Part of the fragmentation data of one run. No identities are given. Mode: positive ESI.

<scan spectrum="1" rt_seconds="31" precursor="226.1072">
<masses>83.049 109.048 119.066 125.100 127.037 139.080 147.086 149.071 150.092 157.979 161.941 169.067 180.100 181.946 190.049 191.068 192.076 198.140 198.953 199.066 208.094 220.943 226.104</masses>
<heights>12.9 10.9 6.6 7.5 6.9 10.0 9.2 5.7 6.3 8.0 5.2 9.2 15.5 9.2 6.9 6.9 8.0 9.5 6.3 5.7 10.9 5.7 100.0</heights>
</scan>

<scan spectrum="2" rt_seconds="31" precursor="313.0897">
<masses>99.041 121.100 138.087 151.111 167.088 173.011 174.049 181.899 183.120 191.067 197.983 203.104 206.118 212.103 217.088 233.105 237.114 239.114 242.977 244.886 247.948 250.079 252.122 253.069 280.066 289.095 311.161 313.092</masses>
<heights>7.9 14.1 8.9 11.8 10.2 9.2 9.9 13.8 9.5 10.9 9.2 11.5 6.9 7.2 6.9 8.6 9.9 11.8 11.5 7.6 6.9 7.6 10.9 11.2 6.9 9.2 9.2 100.0</heights>
</scan>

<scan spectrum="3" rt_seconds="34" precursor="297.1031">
<masses>112.073 122.071 123.077 134.059 137.057 152.065 160.062 162.089 180.060 181.095 186.100 189.131 192.059 212.099 216.925 217.054 234.111 235.061 235.139 236.094 243.142 251.102 255.977 257.972 279.127 290.885 295.141 297.100</masses>
<heights>8.6 100.0 7.6 7.6 10.0 7.6 8.3 16.3 20.3 7.3 7.3 11.6 12.0 12.6 9.0 9.6 9.0 8.0 11.6 6.6 10.0 9.6 18.3 7.6 12.3 7.6 14.6 95.7</heights>
</scan>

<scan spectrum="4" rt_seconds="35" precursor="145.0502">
<masses>84.045 98.062 112.021 113.029 115.027 117.980 118.089 121.966 122.020 126.037 128.074 129.907 145.051</masses>
<heights>11.1 26.4 9.6 47.5 9.2 10.3 10.7 7.3 23.8 33.7 11.5 9.6 100.0</heights>
</scan>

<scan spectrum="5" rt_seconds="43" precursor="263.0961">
<masses>114.052 122.066 123.067 145.082 147.076 152.032 165.042 202.087 220.975 232.074 234.070 239.930 244.154 244.929 245.090 256.046 261.127 263.097</masses>
<heights>11.0 6.6 7.2 10.5 14.4 8.6 5.8 4.7 6.9 4.7 4.4 5.5 5.5 6.9 5.2 8.6 7.5 100.0</heights>
</scan>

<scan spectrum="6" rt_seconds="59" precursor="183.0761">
<masses>74.951 87.042 97.967 98.968 113.963 115.977 116.982 119.975 125.963 131.971 136.951 139.090 141.938 141.957 142.960 153.956 155.978 159.969 160.977 175.049 177.971 179.977 179.996 183.076</masses>
<heights>5.1 2.5 18.4 5.5 20.1 6.7 3.5 4.5 3.6 7.8 3.2 4.7 4.0 8.3 2.4 2.7 4.5 100.0 4.7 3.4 5.5 2.3 3.6 11.3</heights>
</scan>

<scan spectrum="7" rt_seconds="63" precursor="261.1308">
<masses>111.077 115.020 146.073 147.008 147.078 149.084 162.092 164.031 173.080 175.035 198.094 199.101 216.055 222.071 229.064 231.067 232.075 233.089 236.902 250.062 261.132</masses>
<heights>18.6 21.2 28.2 12.8 26.3 21.8 22.4 17.3 10.9 16.7 28.2 14.1 21.8 23.7 14.1 13.5 58.3 10.9 17.9 18.6 100.0</heights>
</scan>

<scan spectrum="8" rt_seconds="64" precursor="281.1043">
<masses>81.046 95.027 101.059 109.101 122.073 123.079 124.079 136.072 165.056 166.059 167.075 181.099 183.063 191.082 201.098 206.053 213.070 215.135 217.146 220.080 224.066 236.123 248.064 263.901 264.048 272.919 279.091 281.106</masses>
<heights>4.9 9.9 6.1 5.3 6.7 41.2 13.8 9.1 7.1 3.9 6.7 4.1 4.1 5.7 5.3 4.9 5.1 5.5 5.5 4.9 5.5 5.5 5.5 5.5 6.1 4.3 6.5 100.0</heights>
</scan>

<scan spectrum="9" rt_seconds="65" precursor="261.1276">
<masses>86.058 116.061 123.083 124.006 145.853 147.066 149.994 154.121 155.119 174.981 192.061 200.923 209.031 215.975 222.064 232.084 245.086 261.125</masses>
<heights>42.6 48.1 57.4 68.5 64.8 61.1 33.3 38.9 38.9 38.9 38.9 42.6 55.6 48.1 48.1 55.6 40.7 100.0</heights>
</scan>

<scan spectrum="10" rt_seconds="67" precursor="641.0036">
<masses>182.083 204.971 269.936 312.009 335.883 342.014 371.140 372.977 403.871 487.976 518.063 518.355 583.032 583.906 602.010 602.974 622.036 637.967 641.008</masses>
<heights>52.3 41.5 35.4 58.4 27.7 33.8 36.9 30.8 43.1 33.8 24.6 33.8 49.2 24.6 26.1 32.3 29.2 27.7 100.0</heights>
</scan>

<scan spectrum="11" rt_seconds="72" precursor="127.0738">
<masses>84.960 102.946 102.963 103.982 104.024 109.064 117.964 120.983 127.073</masses>
<heights>17.7 14.7 8.2 8.2 8.5 23.2 11.1 5.6 100.0</heights>
</scan>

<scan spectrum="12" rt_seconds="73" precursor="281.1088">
<masses>118.082 119.082 122.071 123.077 124.078 136.075 165.076 168.109 176.095 182.058 199.168 205.006 205.088 208.057 216.137 219.115 220.929 247.254 257.051 262.910 263.078 264.088 275.906 276.050 281.107</masses>
<heights>4.9 7.1 26.0 60.5 17.9 5.1 6.6 5.4 5.1 4.4 5.4 5.6 4.9 5.1 6.6 5.4 4.2 6.6 5.6 4.4 4.9 8.1 6.1 4.7 100.0</heights>
</scan>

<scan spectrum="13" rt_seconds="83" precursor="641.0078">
<masses>137.995 241.047 358.857 428.867 450.761 456.041 518.728 540.012 542.139 569.116 583.013 584.919 602.025 610.605 629.991 630.882 639.221</masses>
<heights>52.5 27.1 54.2 30.5 30.5 47.5 28.8 94.9 49.1 50.8 30.5 27.1 100.0 40.7 37.3 27.1 28.8</heights>
</scan>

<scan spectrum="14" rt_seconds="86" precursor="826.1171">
<masses>146.060 176.039 187.903 188.069 205.097 212.914 213.003 223.046 258.996 264.933 312.892 330.904 331.954 341.877 414.001 416.897 426.110 476.447 499.482 540.890 567.224 570.018 617.867 622.030 623.029 644.008 667.070 764.964</masses>
<heights>6.0 6.7 8.2 32.6 36.3 6.0 5.0 6.7 7.0 5.7 5.0 5.0 5.5 5.7 8.2 5.0 5.0 7.0 9.0 6.0 7.0 8.0 6.5 100.0 10.7 8.2 5.7 6.0</heights>
</scan>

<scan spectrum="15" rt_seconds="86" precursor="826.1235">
<masses>159.098 188.071 205.075 205.099 206.097 227.080 227.929 289.936 304.904 336.949 349.961 391.883 449.348 476.001 477.999 493.264 536.902 540.011 541.009 556.164 558.048 622.027 623.032 649.662 729.180 754.708 786.252 824.045</masses>
<heights>3.6 21.7 4.4 18.2 4.7 4.0 3.8 8.9 3.8 7.1 4.4 5.3 4.0 4.2 5.8 4.2 4.7 4.6 3.8 6.2 4.2 100.0 7.5 4.4 5.6 3.8 5.6 6.7</heights>
</scan>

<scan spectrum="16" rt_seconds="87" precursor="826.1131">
<masses>118.068 155.017 164.934 188.071 189.173 205.076 205.103 250.981 267.917 333.926 398.964 400.929 416.975 477.996 539.955 541.010 558.861 564.169 567.017 585.870 590.655 622.030 623.028 624.026 643.985 662.120 685.317 724.106</masses>
<heights>7.0 6.1 5.9 23.0 5.9 5.9 10.1 6.6 6.6 5.6 6.6 7.5 6.3 5.6 7.3 9.4 5.6 5.9 5.9 7.5 12.2 100.0 13.9 7.0 6.6 6.1 10.3 5.9</heights>
</scan>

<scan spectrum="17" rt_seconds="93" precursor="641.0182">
<masses>115.037 170.912 249.148 250.142 270.064 273.113 281.035 289.938 329.951 383.836 394.958 438.080 477.966 482.069 493.048 494.792 547.099 580.797 582.020 588.990 601.933 602.011 602.070 603.038 623.385 624.835 638.136 641.014</masses>
<heights>27.9 22.8 29.1 30.4 24.0 35.4 31.6 36.7 27.9 24.0 26.6 35.4 27.9 25.3 31.6 27.9 24.0 25.3 54.4 35.4 24.0 100.0 44.3 31.6 30.4 25.3 27.9 79.7</heights>
</scan>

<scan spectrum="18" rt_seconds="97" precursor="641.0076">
<masses>262.020 281.084 312.840 379.017 393.078 436.358 455.985 460.884 475.303 476.992 542.938 592.150 602.025 603.020 610.158 622.022 641.000</masses>
<heights>29.5 27.3 36.4 34.1 31.8 23.9 34.1 21.6 26.1 22.7 20.5 31.8 25.0 19.3 20.5 25.0 100.0</heights>
</scan>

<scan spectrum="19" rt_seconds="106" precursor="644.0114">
<masses>125.064 152.070 176.969 219.934 232.918 247.937 288.119 346.899 414.980 430.117 448.128 453.994 455.208 455.983 463.273 492.991 529.441 542.930 602.018 607.960 614.848 617.968 630.215 634.570 636.884 641.004 641.302 644.009</masses>
<heights>7.6 4.1 6.2 7.4 6.4 4.8 6.2 5.5 4.1 5.5 5.3 4.5 4.1 4.1 6.0 7.2 7.9 5.0 14.3 5.5 4.5 6.7 4.8 6.0 4.5 24.6 6.9 100.0</heights>
</scan>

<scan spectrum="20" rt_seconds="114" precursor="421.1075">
<masses>142.072 176.108 177.042 213.104 227.840 237.000 237.076 241.097 259.078 262.131 281.053 281.155 283.230 299.158 302.164 303.214 305.081 329.177 331.199 344.153 373.038 375.133 379.857 405.208 410.127 419.126 419.165 421.109</masses>
<heights>7.2 7.5 6.9 5.8 6.4 10.1 8.7 5.5 6.6 7.2 8.1 10.7 8.1 8.7 11.3 7.5 5.5 8.1 6.6 5.8 5.8 5.8 6.9 9.8 10.4 9.0 9.2 100.0</heights>
</scan>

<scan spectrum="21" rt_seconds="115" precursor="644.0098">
<masses>99.990 176.104 185.024 209.950 213.079 232.977 240.055 245.050 273.035 291.090 350.771 373.959 377.149 379.324 397.095 402.940 413.934 413.977 427.030 497.073 564.867 575.823 601.959 602.017 608.252 628.239 641.003 641.271</masses>
<heights>27.9 37.2 30.2 23.2 25.6 37.2 37.2 23.2 31.4 23.2 30.2 34.9 36.1 40.7 27.9 25.6 37.2 23.2 24.4 27.9 29.1 27.9 29.1 60.5 25.6 25.6 100.0 29.1</heights>
</scan>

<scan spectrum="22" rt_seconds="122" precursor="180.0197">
<masses>114.963 117.055 120.050 134.056 136.073 145.046 151.086 152.967 153.092 157.023 157.984 162.011 164.007 168.049 178.120 180.020</masses>
<heights>3.8 11.6 2.8 4.1 4.0 5.0 3.3 3.6 4.1 9.9 5.3 19.5 3.0 4.0 3.5 100.0</heights>
</scan>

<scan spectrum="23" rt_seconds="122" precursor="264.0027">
<masses>84.958 87.044 101.077 119.087 121.063 122.075 126.090 133.082 148.071 154.980 160.101 162.094 171.078 172.077 176.112 179.881 183.043 199.079 203.074 220.093 235.107 236.980 241.989 264.002</masses>
<heights>7.1 17.9 8.0 7.7 5.2 6.0 8.2 6.9 4.7 9.3 8.5 6.0 5.2 4.7 5.5 4.9 4.7 5.8 7.1 6.3 4.9 7.4 6.9 100.0</heights>
</scan>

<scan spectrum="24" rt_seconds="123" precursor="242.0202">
<masses>100.077 111.045 117.054 126.011 127.035 145.051 152.033 152.061 162.009 180.021 181.025 182.017 182.096 183.018 184.026 198.036 209.968 220.021 224.005 224.123 228.907</masses>
<heights>2.7 2.3 2.0 2.7 5.1 3.2 4.8 3.1 11.6 100.0 11.4 18.3 2.1 2.8 3.5 2.0 3.7 2.8 2.1 3.7 2.3</heights>
</scan>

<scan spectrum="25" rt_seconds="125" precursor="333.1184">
<masses>97.073 118.063 121.066 123.074 125.013 192.068 205.116 210.095 216.107 224.145 225.138 231.084 239.234 259.106 267.130 268.146 269.159 275.105 285.941 288.136 288.155 289.089 313.078 317.125 324.079 331.088 331.218 333.115</masses>
<heights>7.0 8.9 4.8 5.0 9.1 7.7 7.2 5.3 6.5 9.4 6.7 9.1 8.2 6.5 9.6 8.7 7.2 7.0 6.0 4.8 4.8 6.7 8.7 19.0 6.5 4.8 7.0 100.0</heights>
</scan>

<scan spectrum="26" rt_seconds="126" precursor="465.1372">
<masses>142.061 190.010 196.074 209.111 217.039 221.050 229.117 233.105 236.171 273.095 302.155 304.186 311.115 311.934 334.075 360.183 382.159 383.160 391.068 395.108 396.182 399.179 419.082 446.804 446.827 447.132 463.173 465.140</masses>
<heights>7.9 5.6 5.4 8.2 7.4 5.4 5.1 7.7 5.4 7.7 6.4 7.2 7.9 5.9 7.7 7.2 5.6 7.2 5.6 6.6 8.4 5.6 5.9 6.4 8.2 10.0 7.7 100.0</heights>
</scan>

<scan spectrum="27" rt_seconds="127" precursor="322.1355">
<masses>83.971 101.060 126.095 132.099 167.052 168.051 168.106 178.050 181.157 182.076 218.107 260.089 262.134 263.076 274.130 277.114 291.124 293.105 294.138 303.139 304.139 304.168 319.133 320.039 320.139 320.186 320.358 322.132</masses>
<heights>4.1 3.6 6.8 4.9 3.9 3.3 5.2 4.9 2.9 3.2 3.6 2.9 6.4 3.5 3.3 3.3 5.0 5.2 4.1 11.1 5.0 4.1 5.9 3.8 100.0 11.1 3.2 12.9</heights>
</scan>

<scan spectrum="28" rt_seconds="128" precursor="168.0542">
<masses>84.960 98.953 104.028 108.067 111.019 117.034 119.002 121.072 126.045 138.011 139.052 139.980 144.992 148.057 150.059 155.044 168.055</masses>
<heights>5.2 6.0 6.6 4.7 7.0 7.2 4.7 7.4 32.4 3.9 5.2 6.4 3.7 5.6 5.2 18.6 100.0</heights>
</scan>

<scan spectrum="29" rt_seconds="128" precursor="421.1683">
<masses>98.104 130.085 131.001 131.069 133.082 135.114 176.063 195.068 205.110 218.115 221.078 242.116 254.102 260.163 280.032 290.049 295.076 301.097 302.010 321.087 335.162 361.132 363.182 377.197 392.239 403.150 404.178 421.168</masses>
<heights>7.2 4.6 6.6 5.8 5.6 5.0 5.0 6.8 6.8 7.2 10.6 5.6 4.6 7.8 5.8 10.0 6.6 6.2 6.8 4.6 5.2 5.6 5.2 6.4 7.4 7.0 5.8 100.0</heights>
</scan>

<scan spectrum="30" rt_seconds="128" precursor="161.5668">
<masses>105.068 113.033 116.968 117.043 119.003 124.992 126.045 135.049 136.050 137.993 139.052 145.017 148.057 149.061 151.009 155.024</masses>
<heights>10.8 12.5 8.0 14.1 6.8 7.2 100.0 31.3 13.7 12.0 81.9 37.8 80.7 10.4 14.1 8.0</heights>
</scan>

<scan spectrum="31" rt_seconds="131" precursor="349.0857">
<masses>85.101 115.007 124.991 147.037 163.027 175.030 177.041 187.027 188.986 189.047 189.160 192.013 200.129 203.065 205.043 219.038 233.959 250.088 291.074 293.072 301.140 318.139 327.029 327.958 330.096 347.160 347.213 349.084</masses>
<heights>3.7 3.2 4.3 3.9 5.0 2.9 12.2 3.6 3.3 2.9 3.1 3.8 3.1 2.9 5.0 3.5 3.5 3.1 5.0 4.4 3.0 3.1 3.1 3.8 3.1 4.5 3.8 100.0</heights>
</scan>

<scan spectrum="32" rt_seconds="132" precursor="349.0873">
<masses>108.080 121.069 136.067 151.029 152.068 155.029 158.082 177.040 184.109 195.056 197.999 205.065 210.068 219.110 221.070 235.061 245.165 245.929 259.082 263.059 264.137 265.045 289.987 290.113 291.081 305.017 347.097 349.086</masses>
<heights>6.8 8.4 7.9 8.4 6.3 7.1 6.8 6.6 8.9 11.6 6.8 8.9 7.1 7.4 16.1 8.2 7.4 6.8 7.4 8.7 10.3 7.9 8.7 7.1 16.1 7.4 10.8 100.0</heights>
</scan>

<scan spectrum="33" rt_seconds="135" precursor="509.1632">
<masses>127.040 131.060 141.091 159.125 195.056 226.164 241.050 246.034 267.123 279.085 287.146 301.050 337.128 365.074 371.137 376.771 393.216 415.188 422.016 428.182 429.170 431.232 432.109 475.268 489.184 494.227 507.194 509.163</masses>
<heights>5.6 4.7 4.0 4.9 8.4 4.4 4.9 5.3 4.1 4.4 5.6 6.5 4.3 4.0 4.4 5.0 4.9 4.0 4.1 4.0 7.6 4.1 5.5 4.1 7.9 5.5 8.2 100.0</heights>
</scan>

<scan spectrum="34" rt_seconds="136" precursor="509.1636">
<masses>127.055 163.115 174.122 199.085 225.008 239.083 240.078 243.111 267.120 283.110 304.121 311.182 325.206 327.140 332.049 336.197 340.087 346.126 375.209 391.197 398.170 431.081 437.022 473.222 481.231 486.185 507.214 509.162</masses>
<heights>4.6 5.2 5.2 5.5 4.8 6.4 5.3 8.1 4.8 6.0 5.5 4.5 6.4 4.6 4.5 5.0 5.3 5.8 4.8 4.6 4.5 4.6 5.8 5.7 5.0 4.8 7.9 100.0</heights>
</scan>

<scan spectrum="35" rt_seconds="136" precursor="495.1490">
<masses>120.044 133.087 136.100 144.048 180.100 189.077 195.098 216.124 223.102 237.061 248.155 252.111 276.959 295.169 300.090 307.110 316.129 354.090 366.138 413.677 415.187 416.165 433.101 448.363 483.265 492.260 493.226 495.147</masses>
<heights>5.7 5.5 6.2 5.1 7.1 6.4 4.9 4.6 6.8 5.5 4.8 5.3 7.3 6.0 4.6 5.3 4.6 6.2 5.5 4.6 4.8 6.4 6.6 7.7 6.2 5.1 11.9 100.0</heights>
</scan>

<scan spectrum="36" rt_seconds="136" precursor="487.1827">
<masses>86.060 103.041 140.039 180.097 193.065 216.064 233.070 237.101 239.086 242.070 244.134 274.081 277.102 327.104 341.177 348.170 365.111 369.007 393.211 394.221 410.241 418.046 423.214 441.526 457.974 485.143 485.179 487.178</masses>
<heights>12.9 11.2 8.5 12.2 10.2 8.8 11.9 9.5 13.6 13.2 10.8 8.8 10.5 10.8 11.9 9.8 8.5 10.2 59.7 18.6 10.5 11.9 11.2 9.8 12.2 9.5 11.2 100.0</heights>
</scan>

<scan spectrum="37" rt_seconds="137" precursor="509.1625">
<masses>119.085 130.075 148.021 148.063 152.072 193.037 203.064 209.077 212.153 225.009 225.963 239.079 273.054 308.081 308.105 335.150 350.030 384.155 387.284 412.083 429.161 430.176 441.065 444.014 459.156 462.230 507.220 509.164</masses>
<heights>4.4 4.2 4.2 3.7 5.9 5.2 4.6 4.1 4.1 4.9 5.2 4.4 3.9 6.8 9.4 3.7 5.4 4.9 4.2 3.7 6.0 5.4 5.4 3.7 4.4 3.7 7.3 100.0</heights>
</scan>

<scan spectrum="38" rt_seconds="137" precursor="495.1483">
<masses>125.094 158.116 188.107 243.120 243.293 266.115 294.067 296.166 299.130 320.146 322.076 325.106 327.137 329.091 329.708 335.090 339.161 349.226 359.040 375.208 376.215 410.761 452.178 466.231 493.164 493.207 493.281 495.148</masses>
<heights>4.3 7.0 3.7 4.4 4.0 4.7 5.9 4.7 4.0 4.7 4.7 5.2 4.0 3.9 4.0 4.0 3.7 4.6 4.3 7.7 4.4 3.9 6.0 4.3 4.6 9.3 5.2 100.0</heights>
</scan>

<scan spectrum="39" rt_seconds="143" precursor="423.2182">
<masses>157.000 177.110 188.030 195.015 204.098 209.094 217.066 224.095 225.085 242.125 247.099 265.121 271.086 276.065 279.069 281.098 308.901 315.148 347.154 353.059 385.030 404.190 405.176 406.174 406.205 421.108 421.161 423.220</masses>
<heights>6.0 5.6 9.7 5.8 7.7 5.6 6.0 5.0 5.8 7.0 5.4 6.2 7.7 6.2 6.8 5.2 6.0 6.8 5.6 8.1 5.8 5.8 24.6 7.9 6.6 5.4 10.4 100.0</heights>
</scan>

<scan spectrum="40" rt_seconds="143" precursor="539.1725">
<masses>121.062 126.057 133.062 197.135 204.100 265.061 265.129 284.062 284.093 301.110 308.917 321.033 365.339 377.998 403.054 417.163 418.021 419.225 420.205 420.249 431.002 437.241 440.261 459.223 460.520 525.114 537.273 539.175</masses>
<heights>5.0 5.5 4.7 5.3 4.5 6.1 5.1 4.7 4.2 4.3 6.1 5.1 4.3 4.7 5.1 4.0 4.0 7.7 4.3 5.8 5.0 5.3 8.2 4.5 4.3 5.3 5.3 100.0</heights>
</scan>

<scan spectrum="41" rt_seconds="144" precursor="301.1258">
<masses>95.084 119.090 120.078 141.057 143.114 154.980 167.108 168.063 175.086 182.054 184.058 188.068 195.095 200.116 212.067 222.957 235.067 240.111 241.969 250.934 255.110 259.908 274.953 278.262 283.169 297.895 299.165 301.126</masses>
<heights>2.2 2.2 2.0 3.1 2.6 2.9 2.6 2.1 2.3 2.7 2.5 2.3 2.9 2.9 4.2 2.6 2.0 2.8 2.3 2.2 4.3 2.9 2.6 4.0 3.5 2.2 3.9 100.0</heights>
</scan>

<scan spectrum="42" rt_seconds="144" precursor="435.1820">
<masses>81.036 98.973 125.098 208.096 211.115 221.111 228.037 260.055 261.049 276.112 280.091 281.116 288.116 295.164 299.093 359.059 360.238 363.036 363.185 380.073 398.120 400.431 406.205 416.250 418.153 428.322 433.208 435.185</masses>
<heights>4.8 3.2 4.4 5.6 4.1 3.4 3.4 3.5 4.5 3.7 3.5 3.2 3.7 3.7 3.1 3.4 3.1 4.0 3.2 3.9 3.7 4.4 3.6 3.2 5.7 4.1 25.6 100.0</heights>
</scan>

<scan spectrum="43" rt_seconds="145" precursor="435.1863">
<masses>117.998 137.077 152.994 153.090 163.095 167.072 169.173 187.053 191.017 197.080 205.097 231.073 262.137 282.159 283.152 284.111 287.115 296.089 348.153 351.186 391.184 416.167 416.226 417.195 417.811 419.155 433.205 435.184</masses>
<heights>3.2 3.4 3.1 3.0 3.2 3.5 3.4 3.2 3.5 3.8 3.5 3.2 4.5 4.1 3.4 3.4 3.0 4.6 4.4 4.6 3.3 3.5 5.3 3.9 4.2 5.2 88.4 100.0</heights>
</scan>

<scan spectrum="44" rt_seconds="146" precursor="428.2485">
<masses>86.060 136.086 156.097 173.084 181.064 188.984 208.057 222.117 264.046 305.053 321.002 321.137 327.216 336.021 338.176 351.204 354.383 355.870 362.170 375.746 377.208 383.282 393.153 411.225 412.219 413.224 426.224 428.248</masses>
<heights>4.9 4.6 4.8 6.2 5.9 4.6 5.3 5.1 5.1 6.6 5.6 5.3 5.1 6.6 4.6 5.3 5.4 4.6 4.9 4.8 4.8 4.6 5.6 100.0 17.1 13.8 5.3 13.5</heights>
</scan>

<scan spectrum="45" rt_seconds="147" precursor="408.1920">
<masses>140.070 150.059 165.060 173.083 175.115 177.052 182.095 184.075 190.088 192.025 201.026 205.063 220.846 255.886 258.134 280.102 305.157 323.163 344.028 350.086 363.167 370.219 380.128 381.146 391.160 391.207 406.212 408.192</masses>
<heights>8.3 4.2 5.0 5.0 5.5 4.4 5.5 4.4 4.2 5.9 6.6 5.3 4.7 5.0 4.4 4.8 4.8 5.6 5.6 5.0 7.3 4.7 4.2 5.5 4.2 4.5 8.1 100.0</heights>
</scan>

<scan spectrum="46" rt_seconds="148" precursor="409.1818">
<masses>275.105 349.183 363.157 407.188 409.184</masses>
<heights>2.4 3.7 2.1 90.7 100.0</heights>
</scan>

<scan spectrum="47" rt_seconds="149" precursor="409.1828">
<masses>349.183 407.188 409.187</masses>
<heights>12.2 100.0 10.0</heights>
</scan>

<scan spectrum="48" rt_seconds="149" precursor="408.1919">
<masses>349.183 350.186 408.192</masses>
<heights>49.1 6.5 100.0</heights>
</scan>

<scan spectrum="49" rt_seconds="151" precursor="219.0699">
<masses>117.041 125.100 126.046 130.063 139.035 139.053 141.047 146.039 147.047 147.071 148.054 149.059 155.046 159.014 159.046 161.062 162.068 168.049 169.050 172.069 178.939 178.982 181.063 190.067 191.070 194.945 211.030 219.071</masses>
<heights>9.9 8.9 6.4 5.9 10.2 18.2 5.6 40.5 11.5 4.8 15.6 7.0 8.0 7.8 15.6 23.9 8.6 23.6 8.3 9.9 7.0 7.8 32.2 44.0 8.6 5.6 6.4 100.0</heights>
</scan>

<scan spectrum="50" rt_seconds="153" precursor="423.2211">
<masses>305.155 363.162 364.170 391.197 421.168 423.221</masses>
<heights>3.1 18.3 2.9 2.6 100.0 15.7</heights>
</scan>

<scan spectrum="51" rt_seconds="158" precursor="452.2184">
<masses>393.209 394.214 452.219</masses>
<heights>49.5 7.9 100.0</heights>
</scan>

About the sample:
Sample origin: Homo sapiens
Instrument: maXis impact HD
Method: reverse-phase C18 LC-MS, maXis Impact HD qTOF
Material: stool (fecal swab)
Extract: 90% ethanol-water
Data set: American Gut Phase 1 - Metabolomics
